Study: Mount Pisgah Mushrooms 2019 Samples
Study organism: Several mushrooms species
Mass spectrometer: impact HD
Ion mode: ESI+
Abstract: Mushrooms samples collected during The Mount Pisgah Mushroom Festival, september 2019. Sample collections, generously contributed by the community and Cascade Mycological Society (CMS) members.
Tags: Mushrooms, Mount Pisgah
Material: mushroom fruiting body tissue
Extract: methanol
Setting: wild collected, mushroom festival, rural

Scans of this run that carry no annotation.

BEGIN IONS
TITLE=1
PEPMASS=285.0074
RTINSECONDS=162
92.019 81
108.016 100
109.018 5
110.031 5
129.991 12
155.988 78
END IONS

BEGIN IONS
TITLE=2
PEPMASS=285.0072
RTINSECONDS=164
65.004 5
92.019 79
93.022 6
108.015 100
109.019 7
110.032 6
129.991 12
155.988 89
156.991 5
END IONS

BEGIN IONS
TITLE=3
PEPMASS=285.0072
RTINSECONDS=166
65.005 5
92.019 78
108.015 100
109.020 5
110.031 7
129.990 10
155.988 75
156.990 4
END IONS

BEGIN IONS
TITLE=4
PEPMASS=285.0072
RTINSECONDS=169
65.004 4
92.019 75
93.022 4
108.016 100
109.019 5
110.031 6
129.991 11
155.988 78
156.991 4
END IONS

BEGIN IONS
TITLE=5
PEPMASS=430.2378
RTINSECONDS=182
81.038 9
99.014 8
102.062 11
115.010 17
120.054 5
123.090 15
124.094 5
159.041 40
216.105 100
217.107 20
242.120 4
430.240 9
END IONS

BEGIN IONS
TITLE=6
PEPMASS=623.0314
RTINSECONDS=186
287.931 4
290.915 4
331.944 12
351.953 7
353.947 5
393.964 15
413.969 13
415.965 10
455.981 15
457.981 5
475.988 18
477.984 33
540.004 88
541.009 10
558.016 26
559.019 4
623.033 100
END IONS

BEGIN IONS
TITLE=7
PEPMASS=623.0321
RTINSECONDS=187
289.930 6
331.942 8
351.948 8
393.961 16
413.969 12
415.965 12
455.981 14
457.978 5
475.987 15
477.986 32
540.002 90
541.006 8
558.013 27
623.032 100
END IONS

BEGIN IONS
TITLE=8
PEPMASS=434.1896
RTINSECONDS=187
75.987 11
115.987 5
127.086 17
130.022 7
134.977 7
142.009 10
143.989 5
159.060 100
160.065 11
161.058 10
161.999 24
179.028 27
184.094 5
202.108 11
203.109 4
233.044 7
287.129 15
359.151 8
END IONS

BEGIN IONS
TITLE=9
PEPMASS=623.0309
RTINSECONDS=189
269.921 5
289.930 5
331.941 9
351.949 6
353.948 4
373.956 4
393.962 15
413.968 8
415.965 10
455.981 13
457.981 5
475.989 18
477.986 29
478.984 4
540.004 82
541.005 9
558.015 28
623.032 100
END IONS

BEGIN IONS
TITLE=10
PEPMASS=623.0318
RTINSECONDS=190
289.932 5
331.944 7
351.952 7
393.963 12
413.969 9
415.965 9
455.984 17
457.977 5
475.990 15
477.984 31
478.984 5
540.003 87
541.003 11
558.016 26
623.032 100
END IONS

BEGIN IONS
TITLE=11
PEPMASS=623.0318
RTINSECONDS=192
289.931 4
331.946 8
351.948 6
353.945 4
393.962 23
413.969 11
415.965 12
455.982 16
457.979 6
475.989 20
477.985 35
540.002 95
541.005 9
558.017 31
623.031 100
END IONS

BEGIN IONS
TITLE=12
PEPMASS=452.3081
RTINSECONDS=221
83.055 6
110.043 54
112.056 8
156.053 39
193.062 5
195.084 5
239.107 5
269.022 7
406.299 25
407.301 11
452.306 100
END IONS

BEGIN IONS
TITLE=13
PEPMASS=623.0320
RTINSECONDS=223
289.932 6
331.943 8
333.941 4
373.958 4
393.962 14
413.969 11
415.965 8
455.983 14
457.976 5
475.991 18
477.985 32
540.004 81
541.003 9
558.015 28
623.032 100
END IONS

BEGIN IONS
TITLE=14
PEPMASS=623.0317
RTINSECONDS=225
331.945 8
333.939 4
351.948 6
353.945 4
393.965 16
395.958 4
413.971 11
415.965 10
455.983 13
457.976 4
475.990 13
477.984 29
540.003 77
541.006 9
558.015 23
623.032 100
END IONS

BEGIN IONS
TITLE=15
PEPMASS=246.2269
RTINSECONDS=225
70.031 3
88.044 13
102.062 6
106.057 10
107.059 1
124.084 1
163.124 1
180.154 3
184.183 2
202.197 5
226.166 1
228.214 22
229.216 2
244.188 2
246.227 100
END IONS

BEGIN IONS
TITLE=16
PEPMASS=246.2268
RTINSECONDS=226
70.032 7
79.022 5
81.038 5
83.055 6
88.045 16
95.055 4
97.037 5
97.071 8
102.061 8
106.058 6
107.056 4
121.074 9
124.084 4
125.069 5
145.080 4
163.123 4
180.154 8
184.186 5
202.195 4
228.214 23
244.187 4
246.227 100
END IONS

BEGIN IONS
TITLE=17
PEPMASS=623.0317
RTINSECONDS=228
274.918 4
289.929 5
331.945 6
351.952 7
393.963 16
395.957 4
413.968 11
415.965 10
453.183 4
455.982 15
457.977 7
475.988 18
477.984 32
540.004 85
541.005 11
558.015 26
623.031 100
END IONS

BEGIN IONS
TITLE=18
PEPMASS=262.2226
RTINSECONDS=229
88.044 24
118.058 11
200.181 4
214.198 100
215.200 12
262.224 19
END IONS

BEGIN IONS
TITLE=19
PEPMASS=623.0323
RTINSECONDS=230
289.932 6
331.944 8
351.949 6
373.958 4
393.962 14
413.971 8
415.967 10
455.982 15
457.977 5
475.989 17
477.985 28
540.004 83
541.004 10
558.016 21
623.031 100
END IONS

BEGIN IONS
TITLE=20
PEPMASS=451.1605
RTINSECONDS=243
83.017 8
116.983 16
134.997 7
146.997 12
165.010 21
174.994 67
181.003 14
231.061 12
275.056 18
313.108 12
331.119 100
332.122 15
337.012 39
339.031 9
369.170 7
377.084 30
387.185 19
388.187 7
393.078 38
395.092 32
433.147 16
451.162 24
END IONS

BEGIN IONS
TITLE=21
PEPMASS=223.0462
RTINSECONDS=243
84.926 9
91.024 10
119.063 9
130.978 8
132.990 8
189.003 9
190.982 75
191.980 8
192.985 13
207.014 100
208.015 13
208.993 70
209.996 15
END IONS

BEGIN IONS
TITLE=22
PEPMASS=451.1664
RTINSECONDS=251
84.049 3
119.055 3
123.015 4
135.055 3
151.053 4
169.023 3
226.107 3
237.097 3
279.139 4
294.119 3
299.104 4
335.174 3
449.277 5
451.168 100
END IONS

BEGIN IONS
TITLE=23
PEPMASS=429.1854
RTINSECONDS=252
68.998 5
103.011 5
103.027 12
107.058 13
111.015 9
119.059 100
120.060 11
123.054 7
129.028 8
133.037 39
135.054 53
136.060 8
147.020 5
149.035 23
323.183 5
351.179 7
356.212 5
END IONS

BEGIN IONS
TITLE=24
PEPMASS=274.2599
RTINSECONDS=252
70.032 3
88.044 9
102.062 4
106.058 9
212.218 1
230.231 3
256.248 19
257.251 2
274.260 100
END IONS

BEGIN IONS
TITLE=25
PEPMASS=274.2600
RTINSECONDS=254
70.031 3
71.052 1
84.014 1
88.044 13
102.062 5
106.057 14
130.973 1
212.217 1
230.232 3
256.248 20
257.251 4
274.259 100
END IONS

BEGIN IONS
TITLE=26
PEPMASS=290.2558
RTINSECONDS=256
88.044 20
118.058 8
242.232 100
243.235 13
272.244 6
290.256 34
END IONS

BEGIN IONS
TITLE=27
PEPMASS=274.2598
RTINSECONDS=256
70.032 4
84.930 4
88.045 10
89.045 3
98.960 3
102.061 4
106.057 11
107.056 4
130.974 4
151.011 3
179.089 3
230.235 3
235.150 4
256.250 28
274.259 100
END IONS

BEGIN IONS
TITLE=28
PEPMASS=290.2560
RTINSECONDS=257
88.044 15
102.028 5
116.043 25
117.044 5
118.057 17
145.027 7
242.232 100
243.237 20
270.241 4
290.256 56
END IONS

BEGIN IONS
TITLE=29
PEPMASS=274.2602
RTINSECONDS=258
70.031 10
86.029 13
88.045 6
100.046 25
104.042 15
106.058 8
213.221 4
254.232 100
255.237 14
256.245 14
272.244 34
274.258 74
END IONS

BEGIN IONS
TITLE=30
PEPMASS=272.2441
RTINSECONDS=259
86.029 16
88.045 21
100.048 16
106.057 32
119.058 15
157.000 10
254.233 100
256.247 43
272.242 21
END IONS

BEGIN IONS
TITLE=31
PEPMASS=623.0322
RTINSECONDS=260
289.929 5
290.916 4
331.942 11
351.950 7
353.947 5
393.962 19
413.971 11
415.965 11
455.983 13
457.978 6
475.988 15
477.986 32
478.973 4
540.003 81
541.010 8
558.015 30
559.016 4
623.031 100
END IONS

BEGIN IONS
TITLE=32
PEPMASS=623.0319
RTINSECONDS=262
331.943 10
351.951 7
353.945 5
393.962 16
413.971 14
415.967 12
455.981 18
457.979 4
475.989 18
477.985 31
478.981 4
540.003 100
541.005 10
558.016 30
623.031 95
END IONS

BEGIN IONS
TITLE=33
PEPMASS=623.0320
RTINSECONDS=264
289.930 8
291.926 4
311.938 4
331.943 10
351.950 10
353.945 5
393.961 21
395.958 6
413.970 12
415.969 16
455.981 19
457.978 5
475.989 22
477.985 30
478.987 4
540.004 83
541.007 9
558.016 32
559.021 4
623.032 100
END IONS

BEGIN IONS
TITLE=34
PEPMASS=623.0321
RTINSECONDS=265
289.929 6
290.916 4
291.925 4
331.942 10
333.941 4
351.949 6
353.946 5
354.930 4
393.964 16
413.969 15
415.966 12
455.981 17
457.978 9
475.990 16
477.985 35
540.004 93
541.006 10
558.016 33
623.032 100
END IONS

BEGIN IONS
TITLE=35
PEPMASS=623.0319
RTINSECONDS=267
289.931 5
331.943 7
351.950 7
393.963 18
413.969 14
415.967 12
455.982 15
457.977 5
475.988 17
477.984 34
478.986 5
540.004 88
541.008 11
558.017 25
623.032 100
END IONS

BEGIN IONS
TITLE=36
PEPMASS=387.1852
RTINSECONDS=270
174.994 100
175.998 12
193.007 5
227.029 7
231.062 11
275.056 13
331.120 46
332.121 8
END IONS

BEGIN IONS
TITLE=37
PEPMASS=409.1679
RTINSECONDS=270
124.974 5
134.976 5
154.919 7
175.013 5
213.070 5
259.071 5
320.189 5
331.171 5
337.195 12
349.192 7
351.179 6
407.235 19
409.167 100
END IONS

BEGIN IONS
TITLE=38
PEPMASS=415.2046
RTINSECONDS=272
107.057 11
119.058 100
120.062 11
135.055 18
END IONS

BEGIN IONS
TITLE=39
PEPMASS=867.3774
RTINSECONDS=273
437.187 6
453.162 100
454.166 29
455.163 11
END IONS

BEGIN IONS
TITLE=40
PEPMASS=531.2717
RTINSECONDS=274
118.058 9
119.058 100
120.061 7
133.040 8
135.055 12
263.115 7
437.188 24
438.195 5
END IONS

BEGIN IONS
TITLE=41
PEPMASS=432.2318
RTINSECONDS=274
91.023 5
107.057 23
119.058 100
120.061 10
129.029 4
135.055 64
136.059 7
END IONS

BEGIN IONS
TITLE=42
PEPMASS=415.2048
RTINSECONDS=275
107.057 11
119.058 100
120.061 9
133.038 4
135.055 23
END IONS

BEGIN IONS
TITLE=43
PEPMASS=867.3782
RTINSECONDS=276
134.981 4
437.186 14
453.162 100
454.167 39
455.165 16
END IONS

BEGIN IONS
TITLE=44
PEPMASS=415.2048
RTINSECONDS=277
107.057 8
119.058 100
120.061 18
135.055 14
END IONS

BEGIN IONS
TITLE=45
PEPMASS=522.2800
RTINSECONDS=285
81.038 4
88.008 10
95.056 8
98.954 11
109.073 5
154.987 14
172.999 16
245.210 6
263.222 13
337.263 100
338.267 26
350.259 13
END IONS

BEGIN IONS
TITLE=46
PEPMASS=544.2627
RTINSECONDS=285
95.054 5
120.939 15
176.970 8
189.968 5
194.983 17
207.979 41
337.263 39
338.271 11
377.258 10
439.217 24
440.218 9
457.227 100
458.231 24
459.233 8
473.193 9
544.261 28
END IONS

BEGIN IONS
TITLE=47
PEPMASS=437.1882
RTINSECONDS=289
97.034 5
98.953 14
107.016 5
109.072 6
123.091 10
140.042 6
154.986 14
172.999 9
263.227 5
319.182 5
337.189 7
337.264 9
435.237 5
435.276 6
437.188 100
END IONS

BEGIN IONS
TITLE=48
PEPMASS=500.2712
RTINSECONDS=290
120.938 8
194.985 10
337.263 25
338.272 5
359.245 5
377.258 5
439.216 17
457.226 100
458.230 20
500.271 8
END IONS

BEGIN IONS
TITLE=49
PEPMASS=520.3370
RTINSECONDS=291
86.065 4
104.078 24
124.973 5
184.052 100
185.056 5
520.336 15
END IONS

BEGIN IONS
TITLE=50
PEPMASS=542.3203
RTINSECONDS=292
81.038 5
86.065 16
93.041 5
104.079 43
146.957 22
184.052 5
337.267 17
359.244 6
437.200 14
439.217 5
455.210 6
483.244 100
484.250 32
542.319 9
END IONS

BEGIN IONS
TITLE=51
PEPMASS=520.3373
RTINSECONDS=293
86.065 10
104.078 26
109.074 5
184.052 100
185.055 7
258.260 4
313.263 10
337.263 11
338.274 4
502.320 4
520.337 9
END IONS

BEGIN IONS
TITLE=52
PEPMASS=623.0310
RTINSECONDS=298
125.964 4
329.949 4
331.944 7
351.952 8
393.963 15
413.971 9
415.968 9
455.982 14
457.979 6
475.990 16
477.986 29
540.004 78
541.004 10
558.015 25
623.033 100
END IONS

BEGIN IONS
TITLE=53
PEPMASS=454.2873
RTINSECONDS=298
81.039 8
95.054 7
107.056 6
140.043 19
154.987 12
282.264 27
313.262 100
314.266 23
315.268 5
317.164 26
318.176 6
335.180 68
337.197 7
337.263 38
338.265 8
341.194 6
353.188 18
451.205 5
END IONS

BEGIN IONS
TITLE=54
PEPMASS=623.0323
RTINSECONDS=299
287.937 5
289.929 6
291.924 6
331.942 10
351.949 8
353.946 6
393.963 23
413.973 10
415.967 11
455.984 21
457.981 5
475.988 21
477.985 42
540.004 83
541.011 6
558.016 33
623.031 100
END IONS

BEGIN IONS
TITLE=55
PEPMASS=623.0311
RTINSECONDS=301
289.929 4
331.942 8
351.946 5
393.962 10
413.970 9
415.967 9
455.982 14
457.981 4
475.992 16
477.984 26
540.004 72
541.003 8
558.014 24
623.032 100
END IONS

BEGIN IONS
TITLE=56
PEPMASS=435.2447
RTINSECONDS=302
81.038 21
95.056 25
98.954 44
105.041 7
107.057 18
109.072 15
121.072 5
123.091 11
137.109 10
147.092 6
151.124 5
154.987 40
161.109 8
163.128 5
172.997 14
175.127 5
245.209 12
263.220 17
264.225 5
287.170 4
337.262 100
338.266 17
END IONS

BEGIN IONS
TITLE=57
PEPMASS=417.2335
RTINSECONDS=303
81.038 15
83.055 4
93.038 6
95.055 18
98.955 23
105.040 8
109.073 12
119.057 14
121.073 5
123.090 5
133.075 6
135.090 8
136.900 5
137.108 5
147.092 10
154.986 100
155.990 5
161.110 8
163.125 8
175.125 8
245.211 6
263.222 20
END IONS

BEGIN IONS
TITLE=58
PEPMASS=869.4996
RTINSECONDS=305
95.055 9
98.955 7
151.124 5
154.987 61
173.001 23
184.053 11
245.209 22
246.220 6
263.223 68
264.222 17
311.244 5
337.263 100
338.267 27
417.232 21
418.233 9
473.196 11
479.213 4
501.197 11
531.262 5
532.256 5
599.506 5
END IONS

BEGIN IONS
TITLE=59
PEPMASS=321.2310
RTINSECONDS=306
109.036 8
123.054 46
124.057 5
135.055 9
179.122 100
180.126 10
265.165 25
321.232 20
END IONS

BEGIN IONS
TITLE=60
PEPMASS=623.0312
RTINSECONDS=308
331.946 8
351.952 9
373.955 5
393.964 19
413.971 15
415.965 11
455.981 15
457.982 5
475.987 16
477.985 32
540.004 90
541.006 9
558.015 26
620.315 5
623.031 100
END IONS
